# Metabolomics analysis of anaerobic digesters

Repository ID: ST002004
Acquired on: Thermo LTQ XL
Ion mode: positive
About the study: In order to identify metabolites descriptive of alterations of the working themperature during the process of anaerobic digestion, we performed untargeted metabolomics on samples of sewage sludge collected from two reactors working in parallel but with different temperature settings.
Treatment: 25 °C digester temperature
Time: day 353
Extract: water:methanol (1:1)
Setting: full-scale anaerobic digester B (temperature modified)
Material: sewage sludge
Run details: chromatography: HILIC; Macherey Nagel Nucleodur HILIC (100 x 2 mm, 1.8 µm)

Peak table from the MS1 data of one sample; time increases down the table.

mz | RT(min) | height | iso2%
325.072 | 13.48 | 5.3e4 | -
480.279 | 13.48 | 1.4e4 | -
96.921 | 13.50 | 2.1e4 | -
124.086 | 13.50 | 9.9e3 | -
83.060 | 13.50 | 9.9e3 | -
114.893 | 13.50 | 8.3e3 | -
123.091 | 13.51 | 3.7e5 | -
165.109 | 13.51 | 3.2e5 | -
150.094 | 13.51 | 1.9e4 | -
131.162 | 13.51 | 9.0e3 | -
163.132 | 13.51 | 7.5e3 | -
286.123 | 13.52 | 1.6e4 | -
146.094 | 13.52 | 1.4e4 | -
155.154 | 13.52 | 1.0e4 | -
158.996 | 13.54 | 2.4e5 | -
131.117 | 13.54 | 1.1e5 | -
98.975 | 13.54 | 1.5e4 | -
180.978 | 13.55 | 2.3e5 | -
222.005 | 13.55 | 5.6e4 | -
200.018 | 13.55 | 2.3e4 | -
200.028 | 13.55 | 2.2e4 | -
311.095 | 13.55 | 1.1e4 | -
185.021 | 13.55 | 9.7e3 | -
384.082 | 13.57 | 3.8e4 | -
268.098 | 13.57 | 2.2e4 | -
240.015 | 13.57 | 1.6e4 | -
197.955 | 13.57 | 1.4e4 | -
200.031 | 13.57 | 1.4e4 | -
524.305 | 13.57 | 1.1e4 | -
306.264 | 13.57 | 7.9e3 | -
240.999 | 13.58 | 7.8e4 | -
183.061 | 13.58 | 1.5e4 | -
307.488 | 13.58 | 1.3e4 | -
324.061 | 13.58 | 1.1e4 | -
164.140 | 13.58 | 1.1e4 | -
98.975 | 13.60 | 3.0e4 | -
81.520 | 13.60 | 1.8e4 | -
223.010 | 13.60 | 1.5e4 | -
177.006 | 13.60 | 1.2e4 | -
143.994 | 13.60 | 1.2e4 | -
207.158 | 13.60 | 1.0e4 | -
301.984 | 13.60 | 8.9e3 | -
420.970 | 13.60 | 8.8e3 | -
305.087 | 13.61 | 1.3e4 | -
436.944 | 13.61 | 1.2e4 | -
402.046 | 13.61 | 1.1e4 | -
191.022 | 13.61 | 9.0e3 | -
355.945 | 13.61 | 8.0e3 | -
170.128 | 13.63 | 1.8e4 | -
112.896 | 13.63 | 1.5e4 | -
192.544 | 13.63 | 1.1e4 | -
139.993 | 13.63 | 7.5e3 | -
98.965 | 13.63 | 7.0e3 | -
158.012 | 13.64 | 2.1e5 | -
166.106 | 13.64 | 1.9e5 | -
338.967 | 13.64 | 7.7e4 | -
278.955 | 13.64 | 6.0e4 | -
320.978 | 13.64 | 1.3e4 | -
284.085 | 13.64 | 1.1e4 | -
165.109 | 13.66 | 2.8e5 | 6
81.987 | 13.66 | 6.3e4 | -
198.950 | 13.66 | 2.4e4 | -
159.999 | 13.66 | 1.5e4 | -
158.982 | 13.66 | 1.3e4 | -
208.558 | 13.66 | 1.2e4 | -
213.934 | 13.66 | 1.2e4 | -
277.477 | 13.66 | 1.1e4 | -
262.042 | 13.66 | 1.1e4 | -
82.026 | 13.66 | 9.0e3 | -
158.986 | 13.67 | 2.0e4 | -
193.142 | 13.67 | 7.9e3 | -
282.013 | 13.67 | 7.6e3 | -
164.119 | 13.69 | 1.8e4 | -
146.093 | 13.72 | 2.8e4 | -
158.001 | 13.72 | 8.6e3 | -
165.109 | 13.73 | 2.7e5 | -
255.989 | 13.73 | 1.8e4 | -
256.946 | 13.73 | 1.3e4 | -
305.087 | 13.73 | 1.3e4 | -
260.196 | 13.73 | 1.2e4 | -
458.350 | 13.73 | 7.2e3 | -
180.962 | 13.73 | 7.2e3 | -
200.017 | 13.75 | 1.5e4 | -
200.011 | 13.75 | 9.2e3 | -
60.057 | 13.76 | 1.1e4 | -
80.993 | 13.78 | 1.5e4 | -
124.087 | 13.78 | 1.2e4 | -
123.091 | 13.81 | 3.7e5 | -
262.041 | 13.81 | 1.3e4 | -
256.954 | 13.81 | 1.2e4 | -
158.996 | 13.82 | 3.4e5 | -
268.096 | 13.82 | 4.0e4 | -
77.071 | 13.82 | 1.7e4 | -
165.109 | 13.84 | 3.2e5 | -
261.047 | 13.84 | 1.2e4 | -
193.143 | 13.84 | 1.1e4 | -
260.197 | 13.84 | 1.1e4 | -
611.355 | 13.84 | 9.0e3 | -
185.021 | 13.84 | 8.2e3 | -
268.104 | 13.85 | 1.1e4 | -
